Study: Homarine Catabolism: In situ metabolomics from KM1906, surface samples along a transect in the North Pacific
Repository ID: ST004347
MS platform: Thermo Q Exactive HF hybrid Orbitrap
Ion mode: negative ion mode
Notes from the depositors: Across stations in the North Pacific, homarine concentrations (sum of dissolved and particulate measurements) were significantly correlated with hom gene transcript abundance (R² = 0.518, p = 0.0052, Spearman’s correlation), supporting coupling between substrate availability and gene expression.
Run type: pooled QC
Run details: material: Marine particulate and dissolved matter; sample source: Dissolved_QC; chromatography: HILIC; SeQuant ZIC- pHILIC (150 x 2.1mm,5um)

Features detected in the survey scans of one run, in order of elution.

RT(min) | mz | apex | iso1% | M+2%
15.09 | 394.825 | 5.2e4 | - | -
15.10 | 319.847 | 5.0e4 | - | -
15.12 | 161.008 | 1.7e5 | - | -
15.12 | 100.039 | 3.9e4 | - | -
15.15 | 138.987 | 4.8e4 | - | -
15.17 | 72.008 | 4.1e4 | - | -
15.18 | 61.017 | 1.6e5 | - | -
15.18 | 216.922 | 4.4e4 | - | -
15.20 | 211.912 | 6.3e4 | - | -
15.20 | 94.029 | 6.0e4 | - | -
15.20 | 297.918 | 5.6e4 | - | -
15.20 | 174.962 | 5.5e4 | - | -
15.20 | 74.024 | 4.5e4 | - | -
15.21 | 99.925 | 1.6e5 | - | -
15.21 | 166.957 | 9.0e4 | - | -
15.23 | 197.958 | 5.8e4 | - | -
15.23 | 338.895 | 5.8e4 | - | -
15.23 | 152.035 | 5.7e4 | - | -
15.23 | 242.176 | 5.1e4 | - | -
15.23 | 158.126 | 4.9e4 | - | -
15.25 | 212.873 | 8.0e4 | - | -
15.25 | 211.281 | 8.0e4 | - | -
15.25 | 173.082 | 7.5e4 | - | -
15.25 | 146.072 | 6.9e4 | - | -
15.25 | 157.011 | 6.6e4 | - | -
15.25 | 187.062 | 5.4e4 | - | -
15.25 | 184.967 | 5.0e4 | - | -
15.25 | 161.082 | 4.4e4 | - | -
15.25 | 216.853 | 4.3e4 | - | -
15.25 | 119.061 | 3.8e4 | - | -
15.26 | 141.000 | 1.8e5 | - | -
15.26 | 406.903 | 6.6e4 | - | -
15.26 | 199.007 | 6.3e4 | - | -
15.26 | 293.176 | 6.1e4 | - | -
15.28 | 162.067 | 7.9e4 | - | -
15.28 | 129.055 | 7.4e4 | - | -
15.28 | 78.958 | 6.8e4 | - | -
15.28 | 225.089 | 6.1e4 | - | -
15.28 | 192.023 | 5.1e4 | - | -
15.28 | 294.994 | 4.4e4 | - | -
15.28 | 213.186 | 4.1e4 | - | -
15.29 | 163.062 | 1.9e5 | - | -
15.29 | 157.051 | 1.6e5 | - | -
15.29 | 118.040 | 1.5e5 | - | -
15.29 | 120.056 | 1.5e5 | - | -
15.29 | 186.078 | 1.1e5 | - | -
15.29 | 351.861 | 9.9e4 | - | -
15.29 | 137.035 | 6.8e4 | - | -
15.29 | 198.078 | 6.5e4 | - | -
15.29 | 283.638 | 6.0e4 | - | -
15.29 | 202.073 | 5.4e4 | - | -
15.29 | 138.970 | 5.3e4 | - | -
15.29 | 283.630 | 5.1e4 | - | -
15.29 | 281.249 | 4.4e4 | - | -
15.31 | 148.051 | 2.0e5 | - | -
15.31 | 131.035 | 2.0e5 | - | -
15.31 | 134.035 | 1.9e5 | - | -
15.31 | 105.045 | 1.8e5 | - | -
15.31 | 136.051 | 1.7e5 | - | -
15.31 | 81.045 | 1.4e5 | - | -
15.31 | 111.055 | 9.6e4 | - | -
15.31 | 149.046 | 8.5e4 | - | -
15.31 | 97.040 | 7.8e4 | - | -
15.31 | 134.071 | 5.8e4 | - | -
15.31 | 144.056 | 5.5e4 | - | -
15.31 | 123.019 | 5.3e4 | - | -
15.31 | 119.024 | 5.3e4 | - | -
15.31 | 112.998 | 4.9e4 | - | -
15.31 | 191.056 | 4.8e4 | - | -
15.31 | 203.093 | 4.2e4 | - | -
15.32 | 151.039 | 6.3e4 | - | -
15.32 | 125.899 | 5.5e4 | - | -
15.34 | 124.051 | 9.6e4 | - | -
15.34 | 352.858 | 6.3e4 | - | -
15.34 | 360.889 | 5.0e4 | - | -
15.34 | 392.864 | 4.4e4 | - | -
15.36 | 196.903 | 2.3e5 | - | -
15.36 | 114.933 | 1.7e5 | - | -
15.36 | 176.895 | 7.6e4 | - | -
15.37 | 196.910 | 8.2e4 | - | -
15.37 | 121.040 | 7.4e4 | - | -
15.37 | 227.058 | 6.5e4 | - | -
15.37 | 270.940 | 4.6e4 | - | -
15.37 | 88.003 | 3.9e4 | - | -
15.39 | 428.838 | 8.1e4 | - | -
15.39 | 212.016 | 7.0e4 | - | -
15.39 | 380.906 | 4.4e4 | - | -
15.40 | 206.163 | 6.1e4 | - | -
15.40 | 127.076 | 5.8e4 | - | -
15.40 | 209.976 | 5.5e4 | - | -
15.42 | 311.169 | 7.6e4 | - | -
15.42 | 136.942 | 5.2e4 | - | -
15.42 | 368.871 | 4.7e4 | - | -
15.42 | 370.869 | 4.4e4 | - | -
15.42 | 348.903 | 4.3e4 | - | -
15.43 | 293.176 | 5.2e4 | - | -
15.43 | 158.126 | 4.5e4 | - | -
15.45 | 199.007 | 6.8e4 | - | -
15.45 | 112.985 | 6.0e4 | - | -
15.45 | 218.879 | 5.2e4 | - | -
15.45 | 226.876 | 4.6e4 | - | -
15.45 | 224.930 | 4.4e4 | - | -
15.47 | 68.013 | 2.8e5 | - | -
15.47 | 92.024 | 2.6e5 | - | -
15.47 | 66.009 | 1.3e5 | - | -
15.47 | 148.112 | 6.2e4 | - | -
15.47 | 112.998 | 5.0e4 | - | -
15.47 | 100.039 | 4.9e4 | - | -
15.48 | 158.016 | 5.2e4 | - | -
15.48 | 311.857 | 4.5e4 | - | -
15.50 | 192.023 | 5.8e4 | - | -
15.50 | 61.036 | 5.6e4 | - | -
15.51 | 141.000 | 1.7e5 | - | -
15.51 | 146.024 | 8.0e4 | - | -
15.51 | 223.987 | 6.3e4 | - | -
15.51 | 135.970 | 4.6e4 | - | -
15.53 | 320.896 | 1.3e5 | - | -
15.53 | 217.976 | 9.4e4 | - | -
15.53 | 396.970 | 6.2e4 | - | -
15.53 | 93.017 | 5.0e4 | - | -
15.54 | 339.905 | 4.4e4 | - | -
15.56 | 205.035 | 6.9e4 | - | -
15.56 | 123.542 | 4.0e4 | - | -
15.57 | 74.024 | 5.7e4 | - | -
15.57 | 338.896 | 5.4e4 | - | -
15.59 | 122.967 | 1.9e5 | - | -
15.59 | 274.881 | 1.9e5 | - | -
15.59 | 151.039 | 5.1e4 | - | -
15.61 | 91.021 | 2.4e5 | - | -
15.61 | 337.898 | 9.2e4 | - | -
15.61 | 111.019 | 6.0e4 | - | -
15.61 | 244.876 | 5.6e4 | - | -
15.61 | 309.856 | 4.8e4 | - | -
15.62 | 61.017 | 9.5e4 | - | -
15.64 | 157.011 | 6.3e4 | - | -
15.64 | 420.855 | 6.3e4 | - | -
15.64 | 74.990 | 5.4e4 | - | -
15.64 | 359.881 | 4.8e4 | - | -
15.65 | 138.987 | 5.5e4 | - | -
15.65 | 100.039 | 5.1e4 | - | -
15.65 | 241.217 | 4.6e4 | - | -
15.67 | 118.926 | 1.1e5 | - | -
15.67 | 94.029 | 5.8e4 | - | -
15.68 | 270.889 | 1.1e5 | - | -
15.68 | 177.078 | 6.5e4 | - | -
15.68 | 294.994 | 5.9e4 | - | -
15.68 | 99.019 | 4.7e4 | - | -
15.70 | 358.881 | 1.8e5 | - | -
15.70 | 406.902 | 5.9e4 | - | -
15.70 | 396.970 | 5.7e4 | - | -
15.72 | 116.982 | 1.5e5 | - | -
15.72 | 184.967 | 4.5e4 | - | -
15.75 | 90.009 | 1.0e5 | - | -
15.75 | 518.850 | 6.6e4 | - | -
15.76 | 92.024 | 2.6e5 | - | -
15.76 | 136.051 | 2.6e5 | - | -
15.76 | 65.013 | 2.3e5 | - | -
15.76 | 163.062 | 2.2e5 | - | -
15.76 | 121.051 | 2.1e5 | - | -
15.76 | 105.045 | 2.1e5 | - | -
15.76 | 171.067 | 2.0e5 | - | -
15.76 | 131.035 | 2.0e5 | - | -
15.76 | 130.040 | 1.9e5 | - | -
15.76 | 122.035 | 1.8e5 | - | -
15.76 | 133.051 | 1.3e5 | - | -
15.76 | 108.019 | 1.3e5 | - | -
15.76 | 107.024 | 1.1e5 | - | -
15.76 | 160.051 | 1.1e5 | - | -
15.76 | 149.046 | 1.1e5 | - | -
15.76 | 132.029 | 1.1e5 | - | -
15.76 | 186.078 | 1.1e5 | - | -
15.76 | 121.040 | 9.4e4 | - | -
15.76 | 147.067 | 8.8e4 | - | -
15.76 | 198.078 | 8.5e4 | - | -
15.76 | 138.066 | 8.4e4 | - | -
15.76 | 137.035 | 8.3e4 | - | -
15.76 | 119.024 | 8.1e4 | - | -
15.76 | 162.067 | 7.3e4 | - | -
15.76 | 172.062 | 7.2e4 | - | -
15.76 | 201.077 | 6.2e4 | - | -
15.78 | 66.009 | 1.2e5 | - | -
15.78 | 204.015 | 9.7e4 | - | -
15.78 | 380.906 | 6.6e4 | - | -
15.78 | 299.914 | 5.6e4 | - | -
15.78 | 242.176 | 4.7e4 | - | -
15.78 | 165.040 | 4.7e4 | - | -
15.79 | 112.003 | 4.7e4 | - | -
15.79 | 117.055 | 3.9e4 | - | -
15.81 | 298.914 | 2.5e5 | - | -
15.81 | 135.970 | 6.8e4 | - | -
15.81 | 339.904 | 6.1e4 | - | -
15.81 | 275.935 | 4.7e4 | - | -
15.83 | 158.126 | 5.8e4 | - | -
15.83 | 143.071 | 4.8e4 | - | -
15.83 | 112.984 | 3.9e4 | - | -
15.84 | 61.017 | 2.5e5 | - | -
15.84 | 212.236 | 6.2e4 | - | -
15.84 | 540.832 | 5.3e4 | - | -
15.84 | 376.858 | 4.9e4 | - | -
15.84 | 116.959 | 4.3e4 | - | -
15.87 | 211.912 | 7.6e4 | - | -
15.87 | 216.853 | 5.5e4 | - | -
15.87 | 193.976 | 4.6e4 | - | -
15.87 | 170.027 | 4.5e4 | - | -
15.89 | 61.017 | 1.2e5 | - | -
15.90 | 125.035 | 8.3e4 | - | -
15.90 | 149.986 | 5.8e4 | - | -
15.93 | 151.039 | 5.6e4 | - | -
15.93 | 102.055 | 4.7e4 | - | -
15.93 | 199.007 | 4.6e4 | - | -
15.93 | 313.931 | 4.0e4 | - | -
15.95 | 227.202 | 7.2e4 | - | -
15.95 | 472.952 | 5.7e4 | - | -
15.97 | 212.132 | 9.6e4 | - | -
15.97 | 225.007 | 8.5e4 | - | -
15.97 | 152.034 | 6.0e4 | - | -
15.97 | 112.998 | 5.8e4 | - | -
15.97 | 227.058 | 5.7e4 | - | -
15.97 | 135.035 | 5.6e4 | - | -
16.00 | 212.018 | 9.4e4 | - | -
16.00 | 206.163 | 6.5e4 | - | -
16.00 | 338.896 | 5.9e4 | - | -
16.00 | 61.008 | 5.0e4 | - | -
16.00 | 174.988 | 4.8e4 | - | -
16.00 | 372.971 | 4.1e4 | - | -
16.01 | 185.154 | 7.9e4 | - | -
16.01 | 144.056 | 6.9e4 | - | -
16.01 | 103.003 | 5.7e4 | - | -
16.01 | 210.004 | 5.4e4 | - | -
16.01 | 165.040 | 4.1e4 | - | -
16.03 | 118.040 | 2.0e5 | - | -
16.03 | 157.051 | 1.7e5 | - | -
16.03 | 131.035 | 1.6e5 | - | -
16.03 | 77.968 | 1.2e5 | - | -
16.03 | 337.898 | 8.5e4 | - | -
16.03 | 119.024 | 8.3e4 | - | -
16.03 | 118.941 | 7.0e4 | - | -
16.03 | 173.082 | 5.8e4 | - | -
16.03 | 93.019 | 5.7e4 | - | -
16.03 | 173.046 | 5.3e4 | - | -
16.04 | 120.056 | 2.0e5 | - | -
16.04 | 121.051 | 2.0e5 | - | -
16.04 | 171.067 | 1.8e5 | - | -
16.04 | 149.046 | 9.0e4 | - | -
16.04 | 121.040 | 7.6e4 | - | -
16.04 | 458.840 | 7.6e4 | - | -
16.04 | 117.055 | 3.9e4 | - | -
16.06 | 100.039 | 5.9e4 | - | -
16.06 | 99.019 | 5.9e4 | - | -
16.06 | 187.062 | 5.2e4 | - | -
16.06 | 96.056 | 4.6e4 | - | -
16.06 | 68.024 | 4.6e4 | - | -
16.06 | 360.889 | 4.5e4 | - | -
16.08 | 210.992 | 1.3e5 | - | -
16.08 | 166.022 | 4.5e4 | - | -
16.09 | 205.035 | 4.2e4 | - | -
16.11 | 357.884 | 7.9e4 | - | -
16.11 | 146.024 | 7.8e4 | - | -
16.12 | 143.915 | 9.6e4 | - | -
16.12 | 472.952 | 5.4e4 | - | -
16.12 | 234.872 | 5.4e4 | - | -
16.14 | 260.918 | 4.7e4 | - | -
16.15 | 302.929 | 5.9e4 | - | -
16.15 | 157.086 | 5.1e4 | - | -
16.15 | 69.008 | 4.6e4 | - | -
16.15 | 514.837 | 3.9e4 | - | -
16.15 | 150.030 | 3.9e4 | - | -
16.17 | 82.029 | 1.9e5 | - | -
16.17 | 186.078 | 1.3e5 | - | -
16.17 | 111.055 | 1.0e5 | - | -
16.17 | 190.073 | 7.7e4 | - | -
16.17 | 97.040 | 6.6e4 | - | -
16.17 | 102.055 | 6.5e4 | - | -
16.17 | 61.036 | 5.6e4 | - | -
16.17 | 235.121 | 5.0e4 | - | -
16.17 | 359.880 | 4.3e4 | - | -
16.18 | 212.019 | 8.0e4 | - | -
16.20 | 61.001 | 2.3e5 | - | -
16.20 | 131.035 | 1.9e5 | - | -
16.20 | 173.046 | 6.2e4 | - | -
16.20 | 112.985 | 5.8e4 | - | -
16.20 | 211.912 | 4.6e4 | - | -
16.22 | 233.924 | 5.9e4 | - | -
16.23 | 176.895 | 6.5e4 | - | -
16.23 | 366.927 | 5.1e4 | - | -
16.23 | 99.019 | 4.7e4 | - | -
16.23 | 234.921 | 3.9e4 | - | -
16.25 | 143.071 | 6.1e4 | - | -
16.25 | 143.034 | 4.7e4 | - | -
16.28 | 91.021 | 2.8e5 | - | -
16.28 | 133.051 | 1.3e5 | - | -
16.28 | 215.010 | 5.6e4 | - | -
16.28 | 536.816 | 4.5e4 | - | -
16.29 | 172.062 | 8.2e4 | - | -
16.29 | 376.858 | 5.8e4 | - | -
16.29 | 184.062 | 5.1e4 | - | -
16.29 | 117.055 | 4.0e4 | - | -
16.31 | 562.813 | 4.8e4 | - | -
16.33 | 227.283 | 8.0e4 | - | -
16.34 | 129.091 | 2.0e5 | - | -
16.34 | 154.959 | 3.9e4 | - | -
16.36 | 98.955 | 5.3e4 | - | -
16.36 | 102.055 | 4.4e4 | - | -
16.39 | 212.016 | 8.9e4 | - | -
16.39 | 406.902 | 6.0e4 | - | -
16.39 | 238.870 | 5.6e4 | - | -
16.39 | 227.057 | 5.6e4 | - | -
16.39 | 226.875 | 5.3e4 | - | -
16.40 | 211.911 | 6.9e4 | - | -
16.40 | 338.896 | 5.2e4 | - | -
16.42 | 61.017 | 2.2e5 | - | -
16.45 | 138.943 | 6.2e4 | - | -
16.45 | 67.029 | 5.5e4 | - | -
16.45 | 133.059 | 5.1e4 | - | -
16.47 | 222.992 | 1.8e5 | - | -
16.47 | 474.843 | 5.6e4 | - | -
16.47 | 275.936 | 5.3e4 | - | -
16.47 | 135.970 | 4.1e4 | - | -
16.47 | 219.940 | 4.0e4 | - | -
16.47 | 123.544 | 3.9e4 | - | -
16.48 | 220.936 | 9.5e4 | - | -
16.48 | 95.984 | 5.3e4 | - | -
16.48 | 192.023 | 4.3e4 | - | -
16.48 | 359.880 | 4.1e4 | - | -
16.51 | 179.001 | 7.8e4 | - | -
16.51 | 216.089 | 5.5e4 | - | -
16.51 | 160.051 | 5.5e4 | - | -
16.51 | 89.013 | 5.2e4 | - | -
16.51 | 165.040 | 4.8e4 | - | -
16.51 | 313.931 | 4.2e4 | - | -
16.53 | 440.873 | 7.2e4 | - | -
16.53 | 302.929 | 5.3e4 | - | -
16.53 | 184.967 | 4.9e4 | - | -
16.54 | 402.887 | 5.0e4 | - | -
16.56 | 96.056 | 4.3e4 | - | -
16.56 | 199.954 | 4.1e4 | - | -
16.58 | 227.284 | 6.9e4 | - | -
16.58 | 518.850 | 6.2e4 | - | -
16.58 | 165.077 | 5.0e4 | - | -
16.58 | 536.818 | 4.1e4 | - | -
16.59 | 198.954 | 2.5e5 | - | -
16.59 | 114.935 | 2.4e5 | - | -
16.59 | 197.958 | 7.4e4 | - | -
16.59 | 157.086 | 4.1e4 | - | -
16.61 | 131.035 | 2.6e5 | - | -
16.61 | 122.035 | 1.8e5 | - | -
16.61 | 210.992 | 1.0e5 | - | -
16.61 | 135.055 | 7.0e4 | - | -
16.61 | 133.040 | 6.4e4 | - | -
16.61 | 235.121 | 5.9e4 | - | -
16.61 | 242.961 | 5.8e4 | - | -
16.61 | 116.024 | 5.6e4 | - | -
16.61 | 161.082 | 4.6e4 | - | -
16.62 | 112.936 | 2.0e5 | - | -
16.62 | 93.017 | 7.4e4 | - | -
16.62 | 338.896 | 6.1e4 | - | -
16.62 | 199.007 | 5.9e4 | - | -
16.62 | 116.079 | 5.5e4 | - | -
16.64 | 280.903 | 8.2e4 | - | -
16.64 | 259.921 | 7.7e4 | - | -
16.64 | 151.039 | 6.5e4 | - | -
16.64 | 283.630 | 5.6e4 | - | -
16.64 | 61.036 | 5.6e4 | - | -
16.64 | 123.019 | 3.9e4 | - | -
16.65 | 206.163 | 7.7e4 | - | -
16.65 | 93.018 | 6.6e4 | - | -
16.67 | 164.046 | 6.1e4 | - | -
16.67 | 233.924 | 5.8e4 | - | -
16.67 | 108.039 | 4.9e4 | - | -
16.67 | 225.004 | 4.4e4 | - | -
16.67 | 118.941 | 4.3e4 | - | -
16.69 | 276.932 | 1.6e5 | - | -
16.69 | 110.939 | 1.6e5 | - | -
16.69 | 234.932 | 5.7e4 | - | -
16.69 | 112.985 | 5.2e4 | - | -
16.69 | 173.118 | 3.9e4 | - | -
16.72 | 212.017 | 9.5e4 | - | -
16.72 | 112.998 | 6.5e4 | - | -
16.72 | 212.235 | 6.1e4 | - | -
16.73 | 281.249 | 5.5e4 | - | -
16.75 | 123.055 | 2.7e5 | - | -
16.75 | 187.062 | 2.5e5 | - | -
16.75 | 147.067 | 2.3e5 | - | -
16.75 | 172.062 | 2.2e5 | - | -
16.75 | 121.040 | 2.2e5 | - | -
16.75 | 144.056 | 2.1e5 | - | -
16.75 | 119.024 | 2.1e5 | - | -
16.75 | 124.051 | 2.1e5 | - | -
16.75 | 93.008 | 1.9e5 | - | -
16.75 | 149.046 | 1.9e5 | - | -
16.75 | 173.046 | 1.9e5 | - | -
16.75 | 160.051 | 1.9e5 | - | -
16.75 | 146.072 | 1.8e5 | - | -
16.75 | 161.046 | 1.8e5 | - | -
16.75 | 190.073 | 1.7e5 | - | -
16.75 | 202.073 | 1.6e5 | - | -
16.75 | 173.082 | 1.6e5 | - | -
16.75 | 228.089 | 1.3e5 | - | -
16.75 | 152.046 | 1.1e5 | - | -
16.75 | 96.056 | 1.0e5 | - | -
